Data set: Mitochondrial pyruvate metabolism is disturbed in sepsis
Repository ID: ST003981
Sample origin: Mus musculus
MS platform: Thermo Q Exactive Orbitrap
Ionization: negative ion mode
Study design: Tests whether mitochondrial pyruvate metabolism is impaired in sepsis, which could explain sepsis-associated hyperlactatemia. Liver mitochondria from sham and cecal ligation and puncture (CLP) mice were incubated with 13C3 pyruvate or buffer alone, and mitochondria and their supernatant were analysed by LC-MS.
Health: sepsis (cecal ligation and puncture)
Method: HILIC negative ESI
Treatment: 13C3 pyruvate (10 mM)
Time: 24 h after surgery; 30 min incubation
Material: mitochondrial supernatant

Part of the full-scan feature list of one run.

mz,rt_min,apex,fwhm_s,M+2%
229.154,24.27,3.8e5,16,-
570.339,24.27,3.8e5,14,-
114.020,24.27,3.3e5,94,-
297.180,24.28,1.9e6,17,-
467.312,24.28,1.5e6,17,-
491.273,24.28,1.2e6,11,-
553.312,24.28,6.5e5,14,-
485.359,24.28,3.1e5,23,-
436.218,24.29,7.3e6,14,-
541.349,24.29,1.3e6,34,-
415.243,24.29,3.8e5,10,-
308.146,24.30,4.8e6,21,-
270.170,24.30,3.8e6,34,-
227.142,24.30,3.4e6,15,-
126.129,24.30,2.2e6,16,-
262.120,24.30,1.4e6,20,-
484.302,24.30,3.4e5,15,-
102.932,24.30,3.2e5,33,-
117.925,24.30,3.1e5,7,-
128.108,24.31,4.4e6,8,-
652.490,24.31,1.3e6,15,-
508.339,24.31,9.3e5,21,-
311.121,24.31,8.6e5,19,-
493.327,24.31,6.7e5,26,-
522.326,24.31,5.2e5,14,-
513.318,24.31,3.7e5,30,-
372.033,24.31,3.3e5,14,-
470.331,24.31,3.2e5,10,-
182.155,24.32,2.8e6,18,-
326.159,24.32,9.0e5,107,-
284.102,24.32,8.5e5,22,-
388.196,24.32,5.5e5,21,-
264.118,24.32,5.2e5,16,-
438.215,24.32,4.6e5,15,-
429.259,24.32,4.4e5,21,-
586.334,24.32,3.9e5,11,-
467.275,24.32,3.8e5,14,-
380.076,24.32,3.7e5,13,-
326.068,24.33,2.0e6,13,-
401.264,24.33,4.1e5,23,-
725.415,24.33,3.9e5,13,-
636.495,24.33,3.8e5,14,-
170.122,24.33,3.6e5,6,-
284.149,24.34,1.8e6,30,-
524.342,24.34,4.7e5,34,-
280.154,24.34,4.7e5,10,-
497.286,24.34,4.7e5,28,-
342.154,24.34,4.5e5,18,-
524.370,24.34,4.2e5,23,-
129.111,24.34,3.9e5,13,-
528.328,24.34,3.5e5,22,-
525.317,24.34,3.0e5,13,-
580.433,24.35,5.0e5,21,-
359.253,24.35,3.3e5,17,-
207.122,24.35,3.0e5,25,-
322.131,24.35,1.5e6,21,-
226.155,24.35,1.1e6,11,-
226.132,24.35,1.0e6,7,-
507.344,24.35,9.9e5,25,-
226.158,24.35,7.3e5,8,-
465.296,24.35,3.4e5,17,-
226.153,24.36,2.1e6,13,-
324.120,24.36,8.4e5,21,-
309.150,24.36,7.1e5,20,-
453.309,24.36,6.7e5,10,-
406.207,24.36,6.1e5,20,-
225.683,24.36,3.4e5,5,-
173.909,24.36,3.3e5,72,-
523.338,24.37,1.4e6,38,-
437.222,24.37,8.1e5,10,-
495.343,24.37,8.0e5,22,-
724.412,24.37,7.6e5,14,-
497.322,24.37,6.9e5,23,-
653.493,24.37,4.9e5,17,-
183.158,24.37,4.4e5,15,-
397.306,24.37,3.5e5,7,-
99.009,24.38,9.8e5,92,-
226.133,24.38,8.9e5,5,-
226.156,24.38,8.0e5,11,-
226.130,24.38,5.8e5,17,-
509.323,24.38,5.3e5,25,-
453.279,24.38,5.1e5,9,-
285.152,24.38,3.6e5,23,-
228.145,24.38,3.5e5,15,-
553.349,24.38,3.0e5,17,-
229.151,24.39,7.3e5,16,-
226.235,24.39,5.8e5,4,-
368.170,24.39,3.5e5,10,-
226.150,24.40,4.5e6,17,-
226.109,24.40,8.1e5,14,-
628.282,24.40,5.3e5,24,-
170.122,24.40,3.2e5,7,-
201.113,24.40,3.1e5,3,-
540.337,24.41,4.4e5,31,-
102.056,24.42,4.4e5,22,-
310.125,24.42,4.2e5,29,-
259.137,24.43,1.0e6,15,-
507.268,24.43,3.5e5,7,-
163.061,24.43,3.0e5,18,-
101.024,24.44,9.0e6,481,-
289.139,24.45,3.9e5,22,-
427.280,24.45,3.6e5,12,-
468.307,24.46,3.8e5,13,-
538.349,24.46,3.6e5,25,-
258.134,24.47,8.9e6,15,-
285.181,24.47,1.4e6,28,-
271.173,24.47,5.8e5,39,-
540.365,24.47,5.2e5,16,-
299.196,24.47,4.3e5,99,-
456.314,24.47,3.0e5,6,-
200.129,24.48,3.7e6,17,-
512.333,24.48,1.9e6,14,-
536.370,24.49,3.2e5,14,-
345.201,24.51,3.5e5,13,-
539.333,24.52,1.4e6,23,-
227.142,24.53,1.6e6,6,-
301.175,24.54,5.7e5,26,-
243.123,24.54,4.6e5,18,-
201.132,24.54,4.2e5,18,-
286.265,24.54,3.4e5,18,-
525.354,24.55,2.2e6,31,-
301.248,24.55,6.5e5,24,-
481.327,24.55,5.3e5,17,-
225.113,24.55,3.4e5,38,-
267.170,24.57,4.7e5,45,-
241.191,24.57,4.3e5,36,-
574.386,24.59,8.3e5,13,-
327.191,24.60,7.1e5,24,-
359.225,24.60,3.7e5,39,-
309.180,24.60,3.2e5,68,-
274.129,24.64,3.2e5,23,-
239.148,24.64,3.0e5,33,-
258.170,24.65,2.5e6,28,-
283.201,24.66,4.2e5,44,-
265.131,24.66,4.2e5,18,-
142.124,24.68,4.8e6,17,-
197.118,24.68,1.9e6,32,-
292.154,24.68,9.2e5,26,-
338.268,24.68,6.4e5,28,-
195.102,24.68,3.3e5,25,-
181.123,24.68,3.1e5,70,-
213.132,24.68,3.1e5,64,-
567.457,24.69,8.6e5,16,-
234.113,24.69,5.6e5,17,-
510.363,24.69,4.0e5,18,-
367.295,24.69,3.2e5,18,-
312.126,24.70,1.3e6,13,-
370.258,24.70,6.1e5,25,-
225.132,24.70,4.5e5,20,-
271.210,24.70,3.1e5,11,-
240.123,24.71,3.7e6,24,-
213.168,24.71,6.8e5,25,-
251.176,24.71,5.3e5,22,-
511.339,24.72,3.2e6,34,-
566.454,24.72,2.4e6,18,-
345.201,24.72,3.1e5,3,-
320.162,24.73,1.2e6,18,-
372.201,24.73,5.5e5,61,-
306.181,24.74,6.0e5,16,-
184.134,24.75,3.3e6,16,-
328.175,24.75,1.0e6,97,-
311.168,24.75,6.2e5,25,-
226.140,24.75,5.5e5,15,-
241.127,24.75,5.1e5,22,-
156.106,24.75,4.4e5,7,-
454.280,24.75,3.6e5,10,-
344.206,24.76,5.3e6,23,-
385.269,24.76,8.2e5,22,-
156.099,24.76,5.0e5,11,-
143.127,24.76,4.7e5,17,-
456.296,24.76,4.0e5,20,-
242.175,24.77,7.2e6,22,-
322.159,24.77,4.2e5,17,-
208.097,24.77,3.3e5,56,-
340.283,24.77,3.3e5,18,-
310.164,24.77,3.2e6,31,-
283.238,24.77,1.4e6,21,-
370.185,24.77,1.4e6,18,-
340.303,24.77,1.0e6,29,-
191.107,24.77,4.9e5,20,-
401.328,24.77,4.0e5,32,-
341.279,24.77,3.8e5,20,-
285.189,24.77,3.6e5,41,-
271.154,24.77,3.2e5,48,-
226.153,24.77,3.1e5,7,-
134.025,24.78,3.0e5,20,-
343.258,24.79,3.8e6,17,-
261.196,24.79,3.3e5,12,-
357.310,24.79,3.2e5,34,-
289.164,24.80,1.0e6,27,-
213.149,24.80,8.9e5,19,-
167.071,24.80,6.7e5,27,-
345.274,24.80,6.0e5,33,-
166.124,24.80,5.7e5,14,-
157.100,24.80,3.8e5,21,-
230.147,24.81,2.9e6,14,-
228.131,24.81,1.6e6,14,-
297.189,24.81,1.5e6,61,-
340.138,24.81,9.0e5,13,-
225.160,24.81,5.8e5,22,-
